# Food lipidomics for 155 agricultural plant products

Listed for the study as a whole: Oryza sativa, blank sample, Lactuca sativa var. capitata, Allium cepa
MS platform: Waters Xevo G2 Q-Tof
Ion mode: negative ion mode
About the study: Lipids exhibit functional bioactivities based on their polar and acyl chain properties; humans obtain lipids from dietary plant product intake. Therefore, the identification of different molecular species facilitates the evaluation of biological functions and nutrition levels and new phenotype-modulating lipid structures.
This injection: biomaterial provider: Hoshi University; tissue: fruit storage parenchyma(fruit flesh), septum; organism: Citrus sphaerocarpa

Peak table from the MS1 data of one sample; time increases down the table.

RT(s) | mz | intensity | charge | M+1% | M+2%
407 | 734.4609 | 2.7e2 | - | - | -
407 | 783.5936 | 1.1e2 | - | - | -
407 | 299.2018 | 5.2e2 | - | - | -
407 | 130.0426 | 1.4e2 | - | - | -
407 | 159.8910 | 1.0e2 | - | - | -
407 | 669.4467 | 5.0e2 | - | - | -
407 | 310.9657 | 9.9e1 | - | - | -
408 | 137.0076 | 1.6e2 | - | - | -
408 | 134.8984 | 1.3e2 | - | - | -
408 | 144.9228 | 3.3e2 | - | - | -
408 | 318.7146 | 1.4e2 | - | - | -
408 | 755.5545 | 1.1e2 | - | - | -
408 | 134.0365 | 1.8e2 | - | - | -
408 | 110.0430 | 2.5e2 | - | - | -
408 | 130.0382 | 2.5e2 | - | - | -
408 | 142.8854 | 2.0e2 | - | - | -
408 | 173.0083 | 2.0e2 | - | - | -
408 | 1447.9553 | 1.8e2 | - | - | -
408 | 758.4632 | 1.3e2 | - | - | -
409 | 115.0038 | 1.8e2 | - | - | -
409 | 124.0473 | 1.3e2 | - | - | -
409 | 856.6887 | 1.8e2 | - | - | -
409 | 559.4374 | 5.4e2 | - | - | -
409 | 770.4376 | 3.2e2 | - | - | -
409 | 699.4962 | 2.4e2 | - | - | -
409 | 200.8584 | 2.3e2 | - | - | -
410 | 121.0418 | 1.1e2 | - | - | -
410 | 761.4881 | 1.1e2 | - | - | -
410 | 601.5236 | 4.2e2 | - | - | -
410 | 173.0132 | 2.6e2 | - | - | -
410 | 123.0528 | 2.2e2 | - | - | -
410 | 219.8517 | 1.2e2 | - | - | -
410 | 670.4515 | 2.6e2 | - | - | -
410 | 951.7227 | 2.1e2 | - | - | -
411 | 559.5175 | 3.0e2 | - | - | -
411 | 136.0520 | 1.9e2 | - | - | -
411 | 107.0233 | 1.8e2 | - | - | -
411 | 279.9151 | 1.3e2 | - | - | -
411 | 696.4728 | 3.7e2 | - | - | -
411 | 560.4426 | 2.8e2 | - | - | -
411 | 559.5081 | 3.2e2 | - | - | -
411 | 925.7218 | 3.0e2 | - | - | -
412 | 669.4493 | 5.2e2 | - | - | -
412 | 559.4430 | 4.5e2 | - | - | -
412 | 950.7264 | 3.0e2 | - | - | -
412 | 157.0472 | 2.5e2 | - | - | -
412 | 102.9317 | 2.0e2 | - | - | -
412 | 924.7042 | 4.4e2 | - | - | -
412 | 1445.9350 | 3.2e2 | - | - | -
412 | 926.7191 | 2.7e2 | - | - | -
412 | 200.8603 | 1.2e2 | - | - | -
413 | 950.7401 | 2.7e2 | - | - | -
413 | 139.0088 | 1.9e2 | - | - | -
413 | 324.7144 | 3.1e2 | - | - | -
413 | 197.8094 | 1.0e2 | - | - | -
413 | 696.5007 | 3.4e2 | - | - | -
413 | 144.9256 | 1.4e2 | - | - | -
414 | 123.0591 | 1.4e2 | - | - | -
414 | 673.4803 | 3.3e2 | - | - | -
414 | 670.4390 | 2.9e2 | - | - | -
414 | 1421.9591 | 2.8e2 | - | - | -
414 | 101.9287 | 2.3e2 | - | - | -
414 | 758.4611 | 2.3e2 | - | - | -
414 | 924.7231 | 2.2e2 | - | - | -
414 | 160.8945 | 1.3e2 | - | - | -
414 | 115.0014 | 2.6e2 | - | - | -
414 | 156.8989 | 1.8e2 | - | - | -
415 | 144.8834 | 4.4e2 | - | - | -
415 | 1088.8083 | 1.6e2 | - | - | -
415 | 142.0404 | 1.2e2 | - | - | -
415 | 115.0056 | 2.5e2 | - | - | -
415 | 783.5888 | 1.7e2 | - | - | -
415 | 145.0510 | 1.2e2 | - | - | -
415 | 133.0118 | 4.6e2 | - | - | -
415 | 159.9789 | 3.8e2 | - | - | -
415 | 769.4348 | 1.2e2 | - | - | -
416 | 691.4381 | 2.5e2 | - | - | -
416 | 1421.9400 | 2.3e2 | - | - | -
416 | 182.8347 | 1.2e2 | - | - | -
416 | 756.4354 | 1.8e2 | - | - | -
416 | 405.0274 | 1.5e2 | - | - | -
416 | 694.4511 | 1.4e2 | - | - | -
417 | 129.0172 | 1.5e2 | - | - | -
417 | 324.7100 | 4.3e2 | - | - | -
417 | 783.5978 | 1.6e2 | - | - | -
417 | 693.4419 | 3.9e2 | - | - | -
417 | 101.9318 | 3.9e2 | - | - | -
417 | 1421.9568 | 2.5e2 | - | - | -
417 | 148.0501 | 1.2e2 | - | - | -
418 | 173.0080 | 1.8e2 | - | - | -
418 | 697.4756 | 4.8e2 | - | - | -
418 | 673.4918 | 3.8e2 | - | - | -
418 | 133.0138 | 3.6e2 | - | - | -
418 | 698.4777 | 4.5e2 | - | - | -
418 | 670.4625 | 2.3e2 | - | - | -
419 | 135.0477 | 1.5e2 | - | - | -
419 | 297.9822 | 1.3e2 | - | - | -
419 | 136.0525 | 1.6e2 | - | - | -
419 | 696.4763 | 4.6e2 | - | - | -
419 | 1449.9707 | 3.4e2 | - | - | -
